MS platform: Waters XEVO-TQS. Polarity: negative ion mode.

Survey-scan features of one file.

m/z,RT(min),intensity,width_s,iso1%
120.866,5.84,1.6e6,32,-
225.797,5.84,1.6e6,21,-
216.514,5.89,1.0e7,87,-
283.414,5.89,8.7e6,95,-
282.902,5.89,8.3e6,97,-
303.644,5.89,5.2e6,76,-
284.118,5.89,4.0e6,58,-
296.538,5.89,2.9e6,84,-
283.286,5.93,1.1e7,100,-
221.700,5.93,2.4e6,16,-
296.410,5.93,2.2e6,47,-
175.221,5.93,2.0e6,34,-
282.774,5.97,8.9e6,103,-
117.281,5.97,4.9e6,92,-
450.366,5.97,3.5e6,95,-
296.282,5.97,2.9e6,47,-
293.081,5.97,2.9e6,82,-
284.054,5.97,2.4e6,66,-
394.674,5.97,1.7e6,21,-
326.113,5.97,1.4e6,13,-
114.336,6.02,6.3e6,116,-
208.128,6.02,4.1e6,90,-
392.561,6.02,2.9e6,21,-
477.955,6.02,2.5e6,71,-
204.351,6.02,2.3e6,32,-
175.093,6.02,2.2e6,21,-
61.963,6.06,4.2e6,76,-
61.451,6.06,3.1e6,47,-
62.283,6.06,2.9e6,32,-
283.926,6.06,2.7e6,42,-
401.331,6.06,2.2e6,24,-
95.192,6.11,2.4e6,21,-
225.669,6.11,1.9e6,18,-
392.177,6.11,1.8e6,37,-
178.486,6.11,1.7e6,26,-
403.700,6.11,1.6e6,34,-
315.039,6.15,2.1e6,18,-
94.872,6.15,1.9e6,16,-
339.493,6.15,1.9e6,50,-
204.223,6.19,7.3e6,95,-
292.953,6.19,6.9e6,18,-
294.745,6.19,6.1e6,58,-
292.889,6.19,5.1e6,55,-
292.505,6.19,4.3e6,63,-
61.899,6.19,4.3e6,42,-
293.017,6.19,4.2e6,26,-
61.707,6.19,4.2e6,63,-
392.945,6.19,2.2e6,21,-
210.881,6.19,1.6e6,18,-
403.572,6.19,1.6e6,21,-
205.375,6.24,1.2e7,92,-
204.159,6.24,1.2e7,90,-
294.617,6.24,7.0e6,40,-
294.809,6.24,5.9e6,42,-
207.808,6.24,4.9e6,40,-
62.155,6.24,3.8e6,55,-
255.950,6.24,2.3e6,16,-
292.184,6.24,2.1e6,29,-
284.310,6.24,1.9e6,24,-
394.482,6.24,1.7e6,37,-
449.725,6.24,1.7e6,26,-
94.552,6.24,1.4e6,16,-
292.825,6.28,5.4e6,79,-
294.553,6.28,4.7e6,69,-
296.666,6.28,4.5e6,129,-
450.494,6.28,3.3e6,21,-
208.192,6.28,2.7e6,47,-
295.129,6.28,2.6e6,71,-
293.145,6.28,2.1e6,18,-
255.630,6.28,2.1e6,26,-
205.183,6.28,2.0e6,21,-
206.207,6.32,8.0e6,92,-
303.451,6.32,5.0e6,71,-
207.488,6.32,4.9e6,92,-
292.633,6.32,4.8e6,55,-
296.730,6.32,4.6e6,42,-
292.377,6.32,4.6e6,29,-
292.761,6.32,4.4e6,97,-
450.045,6.32,3.4e6,18,-
179.382,6.32,3.1e6,42,-
294.169,6.32,2.9e6,63,-
146.987,6.32,1.4e6,24,-
292.569,6.37,5.4e6,34,-
295.001,6.37,4.9e6,45,-
62.091,6.37,4.9e6,45,-
294.489,6.37,4.8e6,71,-
292.697,6.37,4.8e6,24,-
255.694,6.37,2.4e6,18,-
324.513,6.37,2.0e6,32,-
207.936,6.41,5.3e6,58,-
294.937,6.41,5.0e6,66,-
61.579,6.41,4.3e6,47,-
206.271,6.41,4.0e6,32,-
207.424,6.41,3.9e6,63,-
292.441,6.41,3.7e6,92,-
294.681,6.46,6.1e6,90,-
62.027,6.46,5.0e6,50,-
296.794,6.46,3.7e6,119,-
62.219,6.46,3.7e6,37,-
212.737,6.50,1.3e7,74,-
221.380,6.50,4.1e6,45,-
212.225,6.50,4.0e6,66,-
310.365,6.50,2.6e6,29,-
127.909,6.50,2.4e6,24,-
310.941,6.54,1.0e7,24,-
268.690,6.54,8.4e6,11,-
215.170,6.54,8.3e6,45,-
268.818,6.54,7.9e6,18,-
311.198,6.54,7.7e6,26,-
269.202,6.54,7.1e6,11,-
311.390,6.54,6.5e6,24,-
253.902,6.54,6.3e6,18,-
339.109,6.54,5.8e6,26,-
230.535,6.54,5.3e6,18,-
269.074,6.54,4.9e6,26,-
136.808,6.54,4.4e6,24,-
311.454,6.54,4.1e6,26,-
301.531,6.54,4.1e6,47,-
339.365,6.54,4.0e6,32,-
301.659,6.54,3.7e6,34,-
338.725,6.54,3.7e6,50,-
297.306,6.54,2.9e6,29,-
392.497,6.54,2.5e6,34,-
125.348,6.54,2.3e6,108,-
392.369,6.54,1.9e6,21,-
132.518,6.54,1.8e6,37,-
325.025,6.59,1.2e7,16,-
325.153,6.59,1.2e7,26,-
311.070,6.59,1.1e7,26,-
70.479,6.59,1.1e7,18,-
311.005,6.59,1.1e7,24,-
310.877,6.59,1.1e7,24,-
175.157,6.59,1.0e7,11,-
311.262,6.59,1.0e7,26,-
310.685,6.59,1.0e7,29,-
325.089,6.59,1.0e7,32,-
324.897,6.59,9.9e6,26,-
324.961,6.59,9.3e6,24,-
71.311,6.59,8.9e6,18,-
324.705,6.59,8.5e6,24,-
311.133,6.59,8.1e6,24,-
325.281,6.59,7.8e6,24,-
116.128,6.59,7.7e6,18,-
325.473,6.59,7.4e6,21,-
384.880,6.59,7.4e6,11,-
303.708,6.59,6.8e6,26,-
303.836,6.59,6.8e6,29,-
311.326,6.59,6.8e6,26,-
268.626,6.59,6.5e6,18,-
268.946,6.59,6.1e6,11,-
269.010,6.59,6.0e6,18,-
324.577,6.59,5.9e6,32,-
268.882,6.59,5.6e6,18,-
253.774,6.59,5.6e6,18,-
303.900,6.59,5.5e6,26,-
230.855,6.59,5.4e6,18,-
268.498,6.59,5.1e6,18,-
268.562,6.59,4.5e6,18,-
390.577,6.59,4.5e6,24,-
301.787,6.59,4.3e6,29,-
325.537,6.59,4.3e6,21,-
192.763,6.59,4.2e6,16,-
268.434,6.59,4.2e6,18,-
301.915,6.59,3.9e6,32,-
301.467,6.59,3.8e6,76,-
297.370,6.59,3.8e6,18,-
390.833,6.59,3.8e6,34,-
390.641,6.59,3.7e6,18,-
192.571,6.59,3.7e6,16,-
94.936,6.59,3.5e6,37,-
390.385,6.59,3.5e6,16,-
193.147,6.59,3.4e6,16,-
297.242,6.59,3.3e6,21,-
391.153,6.59,3.3e6,16,-
304.092,6.59,3.3e6,55,-
197.180,6.59,3.2e6,13,-
301.979,6.59,3.0e6,82,-
326.241,6.59,2.4e6,21,-
325.217,6.63,1.2e7,24,-
324.769,6.63,9.9e6,24,-
325.409,6.63,8.8e6,24,-
324.833,6.63,8.0e6,26,-
325.345,6.63,6.9e6,29,-
324.641,6.63,6.6e6,24,-
303.579,6.63,5.8e6,37,-
310.557,6.63,5.8e6,29,-
384.559,6.63,5.8e6,16,-
338.789,6.63,5.8e6,21,-
390.513,6.63,5.7e6,34,-
339.301,6.63,5.7e6,29,-
225.861,6.63,5.4e6,45,-
385.072,6.63,5.3e6,16,-
324.513,6.63,5.1e6,8,-
338.981,6.63,4.9e6,29,-
225.925,6.63,4.9e6,32,-
390.769,6.63,4.8e6,18,-
303.259,6.63,4.7e6,18,-
116.064,6.63,4.7e6,18,-
301.851,6.63,4.7e6,24,-
136.744,6.63,4.7e6,29,-
339.237,6.63,4.6e6,26,-
390.449,6.63,4.5e6,21,-
301.595,6.63,4.3e6,29,-
134.759,6.63,4.2e6,34,-
132.582,6.63,4.2e6,24,-
131.046,6.63,4.1e6,16,-
136.936,6.63,4.1e6,26,-
391.025,6.63,3.9e6,21,-
134.887,6.63,3.8e6,32,-
297.050,6.63,3.6e6,61,-
302.043,6.63,3.5e6,32,-
134.439,6.63,3.5e6,21,-
135.079,6.63,3.3e6,24,-
132.902,6.63,3.3e6,32,-
268.370,6.63,3.3e6,16,-
136.616,6.63,3.3e6,34,-
135.143,6.63,3.2e6,16,-
301.339,6.63,3.2e6,32,-
132.454,6.63,3.2e6,21,-
134.567,6.63,3.2e6,37,-
306.012,6.63,3.0e6,69,-
116.320,6.63,3.0e6,103,-
196.732,6.63,3.0e6,18,-
224.133,6.63,2.8e6,42,-
325.985,6.63,2.6e6,16,-
392.689,6.63,2.4e6,58,-
303.131,6.63,2.4e6,119,-
197.244,6.63,2.2e6,24,-
392.625,6.63,2.1e6,21,-
223.749,6.68,8.0e6,42,-
224.005,6.68,8.0e6,40,-
221.700,6.68,6.2e6,63,-
221.956,6.68,6.0e6,42,-
221.636,6.68,5.8e6,45,-
221.508,6.68,5.6e6,42,-
221.572,6.68,5.6e6,61,-
223.301,6.68,5.5e6,42,-
225.541,6.68,5.2e6,45,-
225.413,6.68,4.8e6,40,-
225.733,6.68,4.7e6,37,-
225.605,6.68,4.6e6,40,-
225.989,6.68,4.4e6,45,-
225.349,6.68,4.4e6,21,-
132.774,6.68,4.4e6,18,-
196.860,6.68,4.0e6,13,-
311.518,6.68,3.9e6,47,-
196.924,6.68,3.8e6,18,-
457.023,6.68,3.7e6,11,-
312.094,6.68,3.3e6,71,-
254.286,6.68,3.2e6,16,-
326.177,6.68,2.1e6,26,-
214.594,6.72,1.3e7,66,-
223.685,6.72,7.9e6,42,-
223.877,6.72,6.9e6,37,-
224.069,6.72,4.3e6,40,-
134.503,6.72,4.3e6,24,-
221.828,6.72,4.2e6,69,-
314.590,6.72,4.0e6,69,-
133.030,6.72,3.7e6,26,-
314.910,6.72,3.7e6,90,-
196.988,6.72,3.4e6,18,-
325.665,6.72,2.5e6,13,-
226.053,6.72,2.5e6,32,-
137.000,6.72,2.3e6,26,-
71.247,6.76,1.4e7,18,-
174.645,6.76,1.3e7,8,-
174.901,6.76,1.3e7,8,-
175.093,6.76,1.3e7,8,-
175.221,6.76,1.1e7,8,-
384.752,6.76,1.0e7,8,-
384.623,6.76,9.7e6,16,-
174.517,6.76,9.7e6,8,-
174.453,6.76,9.1e6,8,-
384.495,6.76,8.9e6,8,-
384.431,6.76,8.5e6,11,-
230.791,6.76,8.2e6,18,-
230.919,6.76,7.7e6,18,-
230.983,6.76,7.5e6,8,-
385.008,6.76,7.2e6,16,-
115.936,6.76,7.0e6,18,-
115.744,6.76,6.9e6,18,-
269.138,6.76,6.5e6,18,-
130.726,6.76,6.3e6,16,-
231.175,6.76,6.3e6,18,-
193.019,6.76,6.2e6,13,-
230.663,6.76,6.1e6,18,-
253.582,6.76,5.9e6,18,-
130.918,6.76,5.6e6,16,-
130.854,6.76,5.5e6,16,-
303.772,6.76,5.5e6,74,-
385.200,6.76,5.4e6,21,-
339.173,6.76,5.3e6,26,-
254.158,6.76,5.3e6,18,-
230.599,6.76,5.3e6,18,-
338.853,6.76,5.2e6,26,-
338.917,6.76,5.1e6,26,-
95.000,6.76,5.1e6,16,-
192.699,6.76,5.0e6,16,-
130.790,6.76,5.0e6,16,-
301.723,6.76,4.7e6,45,-
175.349,6.76,4.7e6,24,-
339.045,6.76,4.7e6,24,-
115.872,6.76,4.7e6,18,-
303.387,6.76,4.7e6,61,-
303.323,6.76,4.3e6,71,-
192.955,6.76,4.2e6,16,-
390.705,6.76,4.2e6,29,-
116.192,6.76,4.1e6,16,-
297.114,6.76,4.0e6,29,-
305.628,6.76,3.8e6,87,-
192.635,6.76,3.8e6,16,-
126.180,6.76,3.8e6,66,-
70.415,6.76,3.6e6,18,-
301.403,6.76,3.5e6,105,-
94.872,6.76,3.4e6,24,-
304.028,6.76,3.4e6,111,-
338.661,6.76,3.2e6,58,-
94.744,6.76,2.7e6,66,-
297.178,6.76,2.5e6,42,-
95.128,6.76,2.4e6,47,-
339.429,6.81,7.0e6,8,-
225.477,6.81,5.0e6,40,-
303.516,6.81,4.9e6,82,-
391.089,6.81,3.3e6,32,-
305.948,6.81,2.7e6,148,-
338.597,6.81,2.6e6,37,-
59.338,6.81,2.5e6,29,-
254.862,6.85,1.2e7,11,-
254.670,6.85,1.1e7,11,-
254.734,6.85,1.1e7,11,-
255.054,6.85,8.7e6,18,-
254.606,6.85,8.4e6,11,-
255.182,6.85,8.1e6,21,-
223.557,6.85,7.0e6,24,-
223.941,6.85,6.4e6,42,-
223.429,6.85,5.9e6,29,-
223.493,6.85,5.3e6,47,-
314.975,6.85,4.1e6,16,-
222.084,6.85,3.8e6,32,-
255.566,6.85,2.9e6,18,-
226.117,6.85,2.4e6,40,-
316.383,6.85,1.8e6,13,-
214.978,6.90,1.3e7,92,-
214.786,6.90,1.3e7,82,-
215.042,6.90,1.2e7,71,-
212.609,6.90,1.2e7,45,-
214.530,6.90,1.1e7,82,-
212.865,6.90,1.0e7,126,-
214.402,6.90,1.0e7,84,-
213.057,6.90,9.5e6,74,-
215.106,6.90,9.2e6,63,-
223.813,6.90,9.2e6,42,-
117.601,6.90,8.7e6,18,-
212.481,6.90,7.9e6,50,-
312.798,6.90,6.4e6,34,-
314.462,6.90,6.4e6,11,-
212.289,6.90,6.2e6,42,-
223.365,6.90,5.8e6,45,-
221.764,6.90,5.7e6,50,-
312.926,6.90,5.7e6,21,-
214.274,6.90,5.3e6,97,-
312.222,6.90,5.2e6,45,-
314.526,6.90,5.0e6,47,-
314.398,6.90,4.6e6,47,-
118.945,6.90,4.6e6,18,-
216.322,6.90,4.3e6,24,-
225.797,6.90,4.3e6,55,-
314.206,6.90,4.3e6,76,-
118.369,6.90,4.0e6,18,-
314.782,6.90,3.7e6,84,-
314.270,6.90,3.7e6,103,-
314.334,6.90,3.4e6,45,-
278.741,6.90,3.2e6,18,-
278.485,6.90,2.8e6,16,-
215.298,6.90,2.7e6,24,-
279.125,6.90,2.7e6,16,-
316.703,6.90,2.6e6,13,-
73.936,6.90,2.4e6,16,-
314.078,6.90,2.0e6,21,-
127.909,6.90,1.9e6,16,-
316.767,6.90,1.6e6,18,-
214.914,6.94,1.3e7,69,-
212.673,6.94,1.0e7,150,-
212.545,6.94,9.9e6,47,-
212.801,6.94,9.5e6,45,-
212.993,6.94,9.5e6,42,-
212.929,6.94,9.1e6,153,-
312.670,6.94,5.8e6,61,-
225.669,6.94,5.2e6,40,-
257.871,6.94,5.0e6,16,-
314.718,6.94,4.8e6,42,-
314.847,6.94,4.4e6,66,-
215.234,6.94,4.4e6,55,-
257.807,6.94,4.2e6,16,-
314.654,6.94,3.8e6,66,-
279.189,6.94,3.4e6,16,-
278.869,6.94,3.4e6,16,-
316.831,6.94,2.8e6,24,-
124.259,6.94,2.5e6,18,-
278.805,6.94,2.5e6,16,-
